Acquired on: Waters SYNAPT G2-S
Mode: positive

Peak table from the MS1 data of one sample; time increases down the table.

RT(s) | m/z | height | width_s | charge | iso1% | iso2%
49 | 350.182 | 4.1e3 | 5 | - | - | -
49 | 472.228 | 3.9e3 | 6 | - | - | -
49 | 255.096 | 3.9e3 | 4 | - | - | -
49 | 436.238 | 3.7e3 | 8 | - | - | -
49 | 342.213 | 3.6e3 | 5 | - | - | -
49 | 219.134 | 3.5e3 | 5 | - | - | -
49 | 187.108 | 3.5e3 | 6 | - | - | -
49 | 317.218 | 3.3e3 | 6 | - | - | -
49 | 463.195 | 3.0e3 | 5 | - | - | -
49 | 237.087 | 2.9e3 | 5 | - | - | -
49 | 655.315 | 2.9e3 | 5 | - | - | -
49 | 233.113 | 2.8e3 | 5 | - | - | -
49 | 401.209 | 2.4e3 | 5 | - | - | -
49 | 552.292 | 2.3e3 | 5 | - | - | -
49 | 519.266 | 2.3e3 | 6 | - | - | -
49 | 800.342 | 2.0e3 | 5 | - | - | -
49 | 337.109 | 1.7e3 | 11 | - | - | -
50 | 450.255 | 8.5e3 | 5 | - | - | -
50 | 343.172 | 8.4e3 | 4 | - | - | -
50 | 280.091 | 8.3e3 | 8 | - | - | -
50 | 347.025 | 7.7e3 | 5 | - | - | -
50 | 441.208 | 7.6e3 | 4 | - | - | -
50 | 256.175 | 7.5e3 | 5 | - | - | -
50 | 148.055 | 7.4e3 | 6 | - | - | -
50 | 217.119 | 7.1e3 | 6 | - | - | -
50 | 417.187 | 6.8e3 | 5 | - | - | -
50 | 440.250 | 6.8e3 | 4 | - | - | -
50 | 196.060 | 6.7e3 | 5 | - | - | -
50 | 423.197 | 6.6e3 | 4 | - | - | -
50 | 415.193 | 6.4e3 | 5 | - | - | -
50 | 417.245 | 6.3e3 | 4 | - | - | -
50 | 221.092 | 6.3e3 | 4 | - | - | -
50 | 408.149 | 6.0e3 | 5 | - | - | -
50 | 146.060 | 6.0e3 | 5 | - | - | -
50 | 181.097 | 5.9e3 | 4 | - | - | -
50 | 198.087 | 5.8e3 | 4 | - | - | -
50 | 438.160 | 5.7e3 | 4 | - | - | -
50 | 215.016 | 5.6e3 | 6 | - | - | -
50 | 297.057 | 5.5e3 | 4 | - | - | -
50 | 377.191 | 5.4e3 | 5 | - | - | -
50 | 124.042 | 5.4e3 | 5 | - | - | -
50 | 216.123 | 5.2e3 | 4 | - | - | -
50 | 220.072 | 5.1e3 | 4 | - | - | -
50 | 360.223 | 4.9e3 | 6 | - | - | -
50 | 428.258 | 4.9e3 | 5 | - | - | -
50 | 194.128 | 4.8e3 | 4 | - | - | -
50 | 455.225 | 4.8e3 | 4 | - | - | -
50 | 456.234 | 4.8e3 | 5 | - | - | -
50 | 300.145 | 4.6e3 | 5 | - | - | -
50 | 326.181 | 4.6e3 | 5 | - | - | -
50 | 212.103 | 4.6e3 | 6 | - | - | -
50 | 175.086 | 4.6e3 | 4 | - | - | -
50 | 397.170 | 4.5e3 | 5 | - | - | -
50 | 377.144 | 4.5e3 | 6 | - | - | -
50 | 359.265 | 4.4e3 | 4 | - | - | -
50 | 341.178 | 4.3e3 | 5 | - | - | -
50 | 366.175 | 4.3e3 | 6 | - | - | -
50 | 646.314 | 4.1e3 | 6 | - | - | -
50 | 409.133 | 4.1e3 | 4 | - | - | -
50 | 297.108 | 4.1e3 | 5 | - | - | -
50 | 376.174 | 4.0e3 | 5 | - | - | -
50 | 135.029 | 3.8e3 | 5 | - | - | -
50 | 324.124 | 3.7e3 | 5 | - | - | -
50 | 424.122 | 3.7e3 | 5 | - | - | -
50 | 367.122 | 3.7e3 | 4 | - | - | -
50 | 214.061 | 3.6e3 | 3 | - | - | -
50 | 293.113 | 3.6e3 | 3 | - | - | -
50 | 241.117 | 3.5e3 | 7 | - | - | -
50 | 134.034 | 3.5e3 | 6 | - | - | -
50 | 228.030 | 3.4e3 | 4 | - | - | -
50 | 240.098 | 3.4e3 | 3 | - | - | -
50 | 370.052 | 3.4e3 | 5 | - | - | -
50 | 239.102 | 3.3e3 | 4 | - | - | -
50 | 263.097 | 3.3e3 | 5 | - | - | -
50 | 362.015 | 3.2e3 | 4 | - | - | -
50 | 322.186 | 3.2e3 | 5 | - | - | -
50 | 333.166 | 3.0e3 | 5 | - | - | -
50 | 201.123 | 2.8e3 | 6 | - | - | -
50 | 302.128 | 2.8e3 | 6 | - | - | -
50 | 233.149 | 2.8e3 | 6 | - | - | -
50 | 308.171 | 2.7e3 | 5 | - | - | -
50 | 169.097 | 2.7e3 | 10 | - | - | -
50 | 311.175 | 2.7e3 | 6 | - | - | -
50 | 251.105 | 2.6e3 | 5 | - | - | -
50 | 133.061 | 2.6e3 | 5 | - | - | -
50 | 458.689 | 2.6e3 | 5 | - | - | -
50 | 456.318 | 2.5e3 | 5 | - | - | -
50 | 390.228 | 2.4e3 | 5 | - | - | -
50 | 199.108 | 2.2e3 | 6 | - | - | -
50 | 232.027 | 2.2e3 | 5 | - | - | -
50 | 185.092 | 2.1e3 | 11 | - | - | -
50 | 369.007 | 1.9e3 | 6 | - | - | -
50 | 334.157 | 1.9e3 | 6 | - | - | -
50 | 368.023 | 1.8e3 | 5 | - | - | -
50 | 225.123 | 1.7e3 | 7 | - | - | -
50 | 481.242 | 1.6e3 | 5 | - | - | -
50 | 507.288 | 1.5e3 | 5 | - | - | -
51 | 472.282 | 5.6e3 | 5 | - | - | -
51 | 322.055 | 4.7e3 | 5 | - | - | -
51 | 234.085 | 4.0e3 | 5 | - | - | -
51 | 280.136 | 3.9e3 | 6 | - | - | -
51 | 298.116 | 3.9e3 | 4 | - | - | -
51 | 307.043 | 3.4e3 | 5 | - | - | -
51 | 236.998 | 2.8e3 | 6 | - | - | -
51 | 333.099 | 2.8e3 | 3 | - | - | -
51 | 351.127 | 2.7e3 | 4 | - | - | -
51 | 317.111 | 2.7e3 | 5 | - | - | -
51 | 291.081 | 2.6e3 | 6 | - | - | -
51 | 393.116 | 2.5e3 | 3 | - | - | -
51 | 281.148 | 2.5e3 | 4 | - | - | -
51 | 494.243 | 2.3e3 | 6 | - | - | -
51 | 380.193 | 2.1e3 | 7 | - | - | -
51 | 488.243 | 2.1e3 | 4 | - | - | -
51 | 487.256 | 2.0e3 | 7 | - | - | -
51 | 332.112 | 1.4e3 | 6 | - | - | -
52 | 583.256 | 4.7e3 | 8 | - | - | -
52 | 226.045 | 3.2e3 | 5 | - | - | -
53 | 328.139 | 1.9e3 | 6 | - | - | -
53 | 191.040 | 1.7e3 | 11 | - | - | -
53 | 191.077 | 1.5e3 | 7 | - | - | -
54 | 399.234 | 6.5e3 | 7 | - | - | -
54 | 210.050 | 6.4e3 | 5 | - | - | -
54 | 118.065 | 4.6e3 | 11 | - | - | -
54 | 188.068 | 3.4e3 | 6 | - | - | -
54 | 211.106 | 1.7e3 | 6 | - | - | -
54 | 366.101 | 1.0e3 | 4 | - | - | -
55 | 149.060 | 3.9e3 | 8 | - | - | -
55 | 131.050 | 3.0e3 | 9 | - | - | -
55 | 486.249 | 2.0e3 | 18 | - | - | -
55 | 286.029 | 1.7e3 | 5 | - | - | -
55 | 119.072 | 1.5e3 | 5 | - | - | -
55 | 540.745 | 1.4e3 | 10 | - | - | -
55 | 523.202 | 1.1e3 | 7 | - | - | -
55 | 322.826 | 1.0e3 | 10 | - | - | -
55 | 322.062 | 8.0e2 | 10 | - | - | -
55 | 627.177 | 6.1e2 | 12 | - | - | -
55 | 682.681 | 5.2e2 | 6 | - | - | -
56 | 267.056 | 1.9e3 | 26 | - | - | -
56 | 384.006 | 1.1e3 | 6 | - | - | -
56 | 405.979 | 1.1e3 | 7 | - | - | -
56 | 237.133 | 7.6e2 | 12 | - | - | -
56 | 556.722 | 5.3e2 | 6 | - | - | -
57 | 180.895 | 2.3e3 | 18 | - | - | -
57 | 300.845 | 1.8e3 | 18 | - | - | -
57 | 179.990 | 1.3e3 | 17 | - | - | -
57 | 308.218 | 1.3e3 | 14 | - | - | -
57 | 435.077 | 9.0e2 | 7 | - | - | -
57 | 289.001 | 7.8e2 | 6 | - | - | -
57 | 367.972 | 7.1e2 | 9 | - | - | -
57 | 307.957 | 6.0e2 | 5 | - | - | -
57 | 114.103 | 5.1e2 | 5 | - | - | -
58 | 408.975 | 7.8e2 | 14 | - | - | -
58 | 426.806 | 5.8e2 | 15 | - | - | -
59 | 161.980 | 1.6e3 | 14 | - | - | -
59 | 291.978 | 1.5e3 | 9 | - | - | -
59 | 389.953 | 1.3e3 | 11 | - | - | -
59 | 306.852 | 1.1e3 | 16 | - | - | -
59 | 177.125 | 1.1e3 | 18 | - | - | -
59 | 159.096 | 1.0e3 | 18 | - | - | -
59 | 424.961 | 8.0e2 | 9 | - | - | -
59 | 306.080 | 7.9e2 | 9 | - | - | -
59 | 451.069 | 7.3e2 | 13 | - | - | -
59 | 172.041 | 6.5e2 | 9 | - | - | -
59 | 244.167 | 6.3e2 | 9 | - | - | -
59 | 268.003 | 6.2e2 | 16 | - | - | -
59 | 193.930 | 5.8e2 | 13 | - | - | -
59 | 271.999 | 5.3e2 | 4 | - | - | -
59 | 301.125 | 5.1e2 | 7 | - | - | -
60 | 203.053 | 4.6e3 | 19 | - | - | -
60 | 270.000 | 4.1e3 | 8 | - | - | -
60 | 194.022 | 2.5e3 | 13 | - | - | -
60 | 289.036 | 1.3e3 | 14 | - | - | -
60 | 411.930 | 1.1e3 | 7 | - | - | -
60 | 419.048 | 1.0e3 | 6 | - | - | -
60 | 218.034 | 9.3e2 | 7 | - | - | -
60 | 105.037 | 9.2e2 | 10 | - | - | -
60 | 178.059 | 9.0e2 | 15 | - | - | -
60 | 387.006 | 8.9e2 | 22 | - | - | -
60 | 427.906 | 8.0e2 | 9 | - | - | -
60 | 584.275 | 7.1e2 | 10 | - | - | -
60 | 441.029 | 6.7e2 | 6 | - | - | -
60 | 313.959 | 6.1e2 | 11 | - | - | -
60 | 194.083 | 6.1e2 | 9 | - | - | -
61 | 104.053 | 4.4e3 | 10 | - | - | -
61 | 292.198 | 3.4e3 | 12 | - | - | -
61 | 157.108 | 1.5e3 | 16 | - | - | -
61 | 203.150 | 1.2e3 | 13 | - | - | -
61 | 382.838 | 1.1e3 | 12 | - | - | -
61 | 102.055 | 1.0e3 | 14 | - | - | -
61 | 405.923 | 8.3e2 | 6 | - | - | -
61 | 267.017 | 7.4e2 | 15 | - | - | -
61 | 366.107 | 7.3e2 | 13 | - | - | -
61 | 402.981 | 5.7e2 | 9 | - | - | -
61 | 209.096 | 5.7e2 | 8 | - | - | -
63 | 205.067 | 1.4e3 | 34 | - | - | -
63 | 258.143 | 1.3e3 | 12 | - | - | -
63 | 291.640 | 1.2e3 | 22 | - | - | -
63 | 169.059 | 8.7e2 | 14 | - | - | -
63 | 151.056 | 7.7e2 | 9 | - | - | -
63 | 131.090 | 7.0e2 | 19 | - | - | -
63 | 111.075 | 7.0e2 | 17 | - | - | -
63 | 136.931 | 6.6e2 | 11 | - | - | -
63 | 105.001 | 6.5e2 | 7 | - | - | -
63 | 117.074 | 6.1e2 | 12 | - | - | -
63 | 348.173 | 5.8e2 | 6 | - | - | -
63 | 313.052 | 5.2e2 | 11 | - | - | -
64 | 263.146 | 3.3e3 | 18 | - | - | -
64 | 232.140 | 1.1e3 | 18 | - | - | -
64 | 324.176 | 1.1e3 | 18 | - | - | -
64 | 506.952 | 7.3e2 | 13 | - | - | -
64 | 227.066 | 5.9e2 | 13 | - | - | -
64 | 315.156 | 5.8e2 | 9 | - | - | -
65 | 258.109 | 2.6e3 | 10 | - | - | -
65 | 163.108 | 1.2e3 | 18 | - | - | -
65 | 407.191 | 1.1e3 | 24 | - | - | -
65 | 296.069 | 8.7e2 | 10 | - | - | -
65 | 502.783 | 8.2e2 | 17 | - | - | -
65 | 302.076 | 7.4e2 | 10 | - | - | -
65 | 240.098 | 6.7e2 | 17 | - | - | -
65 | 383.144 | 5.1e2 | 8 | - | - | -
66 | 556.714 | 6.6e2 | 8 | - | - | -
67 | 341.047 | 1.3e3 | 7 | - | - | -
67 | 472.229 | 8.8e2 | 8 | - | - | -
67 | 342.214 | 6.8e2 | 11 | - | - | -
67 | 528.933 | 6.7e2 | 13 | - | - | -
67 | 363.029 | 6.4e2 | 5 | - | - | -
67 | 313.117 | 5.0e2 | 13 | - | - | -
68 | 176.092 | 1.5e3 | 32 | - | - | -
68 | 400.038 | 9.1e2 | 6 | - | - | -
68 | 355.196 | 6.1e2 | 19 | - | - | -
68 | 226.119 | 5.7e2 | 9 | - | - | -
69 | 236.998 | 5.8e3 | 7 | - | - | -
69 | 153.041 | 2.0e3 | 8 | - | - | -
69 | 312.975 | 1.3e3 | 6 | - | - | -
69 | 476.891 | 1.2e3 | 10 | - | - | -
69 | 450.253 | 8.9e2 | 10 | - | - | -
69 | 378.931 | 8.6e2 | 7 | - | - | -
69 | 252.972 | 8.1e2 | 6 | - | - | -
69 | 516.027 | 6.4e2 | 4 | - | - | -
69 | 440.240 | 6.1e2 | 7 | - | - | -
69 | 132.987 | 5.9e2 | 5 | - | - | -
69 | 261.010 | 5.5e2 | 5 | - | - | -
69 | 429.012 | 5.5e2 | 4 | - | - | -
69 | 149.026 | 5.4e2 | 18 | - | - | -
69 | 238.038 | 4.9e2 | 11 | - | - | -
70 | 294.100 | 3.8e3 | 10 | - | - | -
70 | 312.115 | 2.6e3 | 11 | - | - | -
70 | 204.134 | 2.3e3 | 17 | - | - | -
70 | 371.231 | 1.8e3 | 10 | - | - | -
70 | 370.051 | 1.7e3 | 9 | 1 | 29 | -
70 | 367.122 | 1.4e3 | 8 | - | - | -
70 | 345.140 | 1.4e3 | 8 | - | - | -
70 | 356.946 | 1.2e3 | 7 | - | - | -
70 | 407.031 | 1.2e3 | 4 | - | - | -
70 | 334.955 | 1.1e3 | 5 | - | - | -
70 | 285.119 | 1.1e3 | 5 | - | - | -
70 | 268.115 | 1.1e3 | 10 | - | - | -
70 | 292.131 | 1.1e3 | 8 | - | - | -
70 | 396.077 | 1.0e3 | 9 | - | - | -
70 | 463.996 | 9.9e2 | 7 | - | - | -
70 | 304.157 | 9.7e2 | 8 | - | - | -
70 | 330.997 | 7.9e2 | 6 | - | - | -
70 | 492.862 | 7.6e2 | 8 | - | - | -
70 | 408.985 | 7.1e2 | 5 | - | - | -
70 | 328.953 | 6.0e2 | 5 | - | - | -
70 | 341.182 | 5.9e2 | 10 | - | - | -
70 | 368.015 | 5.8e2 | 9 | - | - | -
70 | 357.180 | 5.4e2 | 23 | - | - | -
71 | 290.134 | 4.4e3 | 7 | - | - | -
71 | 297.108 | 2.5e3 | 8 | - | - | -
71 | 344.046 | 2.2e3 | 7 | - | - | -
71 | 276.090 | 2.1e3 | 9 | - | - | -
71 | 442.017 | 1.2e3 | 6 | - | - | -
71 | 454.906 | 9.9e2 | 8 | - | - | -
71 | 161.093 | 9.1e2 | 8 | - | - | -
71 | 470.879 | 8.3e2 | 9 | - | - | -
71 | 375.997 | 8.2e2 | 5 | - | - | -
71 | 337.112 | 7.8e2 | 9 | - | - | -
71 | 319.095 | 7.7e2 | 5 | - | - | -
71 | 364.161 | 6.3e2 | 14 | - | - | -
72 | 379.032 | 3.4e3 | 5 | 1 | 18 | -
72 | 431.062 | 2.7e3 | 8 | - | - | -
72 | 217.118 | 2.1e3 | 14 | - | - | -
72 | 410.104 | 1.6e3 | 4 | - | - | -
72 | 314.085 | 1.4e3 | 10 | - | - | -
72 | 198.025 | 1.3e3 | 15 | - | - | -
72 | 270.046 | 1.3e3 | 10 | - | - | -
72 | 270.157 | 1.2e3 | 13 | - | - | -
72 | 286.023 | 1.1e3 | 8 | - | - | -
72 | 244.128 | 1.0e3 | 16 | - | - | -
72 | 473.088 | 9.2e2 | 5 | - | - | -
72 | 170.030 | 8.5e2 | 14 | - | - | -
72 | 395.010 | 8.2e2 | 5 | - | - | -
72 | 238.072 | 7.6e2 | 11 | - | - | -
72 | 249.993 | 7.4e2 | 15 | - | - | -
72 | 229.974 | 6.6e2 | 6 | - | - | -
72 | 293.112 | 6.4e2 | 19 | - | - | -
72 | 427.091 | 6.4e2 | 8 | - | - | -
72 | 286.104 | 5.9e2 | 9 | - | - | -
72 | 398.803 | 5.3e2 | 8 | - | - | -
73 | 408.195 | 1.5e3 | 13 | - | - | -
73 | 351.176 | 1.4e3 | 11 | - | - | -
73 | 399.088 | 1.4e3 | 6 | - | - | -
73 | 327.067 | 1.2e3 | 4 | - | - | -
73 | 333.167 | 1.2e3 | 10 | - | - | -
73 | 304.129 | 8.7e2 | 10 | - | - | -
73 | 281.946 | 7.6e2 | 5 | - | - | -
73 | 490.214 | 7.3e2 | 12 | - | - | -
73 | 313.138 | 7.2e2 | 10 | - | - | -
73 | 349.164 | 7.1e2 | 7 | - | - | -
73 | 354.114 | 6.4e2 | 11 | - | - | -
73 | 231.108 | 5.5e2 | 12 | - | - | -
74 | 409.181 | 2.2e3 | 9 | - | - | -
74 | 359.191 | 2.2e3 | 6 | - | - | -
74 | 230.123 | 1.8e3 | 14 | - | - | -
74 | 396.152 | 7.2e2 | 6 | - | - | -
74 | 528.098 | 7.0e2 | 8 | - | - | -
74 | 205.119 | 7.0e2 | 5 | - | - | -
74 | 324.167 | 6.8e2 | 17 | - | - | -
74 | 440.251 | 6.2e2 | 13 | - | - | -
74 | 289.119 | 6.0e2 | 14 | - | - | -
74 | 398.203 | 5.8e2 | 23 | - | - | -
74 | 234.089 | 5.7e2 | 7 | - | - | -
74 | 365.190 | 5.3e2 | 10 | - | - | -
75 | 226.045 | 2.1e3 | 8 | - | - | -
75 | 369.140 | 1.7e3 | 6 | - | - | -
75 | 399.997 | 1.7e3 | 8 | - | - | -
75 | 230.114 | 1.6e3 | 13 | - | - | -
75 | 318.130 | 1.5e3 | 13 | - | - | -
75 | 315.155 | 1.0e3 | 4 | - | - | -
75 | 242.151 | 1.0e3 | 25 | - | - | -
75 | 267.135 | 1.0e3 | 15 | - | - | -
75 | 384.195 | 9.1e2 | 12 | - | - | -
75 | 400.229 | 8.9e2 | 8 | - | - | -
75 | 287.141 | 8.0e2 | 8 | - | - | -
75 | 453.922 | 7.4e2 | 9 | - | - | -
75 | 541.919 | 7.1e2 | 13 | - | - | -
75 | 375.186 | 7.1e2 | 16 | - | - | -
75 | 453.045 | 6.9e2 | 7 | - | - | -
75 | 314.172 | 6.9e2 | 8 | - | - | -
76 | 483.093 | 7.0e3 | 6 | 1 | 28 | -
76 | 386.167 | 6.5e3 | 7 | - | - | -
76 | 118.074 | 4.3e3 | 4 | - | - | -
76 | 515.043 | 3.4e3 | 5 | 1 | 26 | -
76 | 317.997 | 3.1e3 | 8 | - | - | -
76 | 109.065 | 2.3e3 | 8 | - | - | -
76 | 302.019 | 1.9e3 | 8 | - | - | -
76 | 437.945 | 1.9e3 | 7 | - | - | -
76 | 181.097 | 1.3e3 | 33 | - | - | -
76 | 259.129 | 1.2e3 | 8 | - | - | -
76 | 107.049 | 9.9e2 | 6 | - | - | -
76 | 415.973 | 9.5e2 | 7 | - | - | -
76 | 270.146 | 9.2e2 | 10 | - | - | -
76 | 423.969 | 7.6e2 | 8 | - | - | -
76 | 424.113 | 7.1e2 | 5 | - | - | -
76 | 135.068 | 6.4e2 | 6 | - | - | -
76 | 273.118 | 5.7e2 | 9 | - | - | -
76 | 226.114 | 5.5e2 | 4 | - | - | -
76 | 255.135 | 5.4e2 | 10 | - | - | -
77 | 121.065 | 6.8e3 | 5 | 1 | 12 | -
77 | 310.129 | 2.9e3 | 6 | - | - | -
77 | 403.022 | 2.7e3 | 7 | 1 | 16 | -
77 | 421.970 | 2.6e3 | 9 | - | - | -
77 | 243.134 | 2.6e3 | 12 | - | - | -
77 | 499.069 | 2.3e3 | 5 | - | - | -
77 | 438.159 | 1.4e3 | 10 | - | - | -
77 | 322.078 | 1.3e3 | 6 | - | - | -
77 | 537.023 | 9.0e2 | 5 | - | - | -
77 | 225.088 | 8.5e2 | 10 | - | - | -
77 | 338.055 | 8.3e2 | 4 | - | - | -
77 | 149.055 | 8.1e2 | 9 | - | - | -
77 | 340.110 | 6.8e2 | 14 | - | - | -
77 | 292.106 | 6.3e2 | 9 | - | - | -
77 | 355.952 | 5.9e2 | 9 | - | - | -
77 | 347.229 | 5.6e2 | 12 | - | - | -
77 | 134.061 | 5.4e2 | 6 | - | - | -
77 | 536.019 | 5.2e2 | 5 | - | - | -
77 | 368.021 | 5.0e2 | 11 | - | - | -
78 | 326.124 | 7.4e3 | 11 | 1 | 21 | -
78 | 416.178 | 2.5e3 | 8 | 1 | 25 | -
78 | 344.134 | 2.4e3 | 13 | - | - | -
78 | 333.973 | 1.5e3 | 8 | - | - | -
78 | 318.166 | 9.3e2 | 9 | - | - | -
78 | 387.175 | 8.8e2 | 10 | - | - | -
78 | 308.112 | 8.6e2 | 12 | - | - | -
78 | 475.901 | 7.7e2 | 7 | - | - | -
78 | 420.047 | 7.2e2 | 6 | - | - | -
78 | 521.964 | 6.8e2 | 9 | - | - | -
78 | 187.018 | 5.9e2 | 10 | - | - | -
78 | 433.112 | 5.8e2 | 11 | - | - | -
78 | 472.206 | 5.5e2 | 10 | - | - | -
78 | 205.977 | 5.0e2 | 8 | - | - | -
79 | 247.129 | 7.8e3 | 15 | - | - | -
79 | 282.136 | 7.2e3 | 9 | - | - | -
79 | 267.058 | 1.2e3 | 10 | - | - | -
79 | 248.138 | 9.1e2 | 10 | - | - | -
80 | 221.092 | 5.8e3 | 9 | 1 | 12 | -
80 | 300.144 | 5.0e3 | 9 | - | - | -
80 | 233.149 | 4.0e3 | 9 | 1 | 15 | -
80 | 237.134 | 2.8e3 | 10 | - | - | -
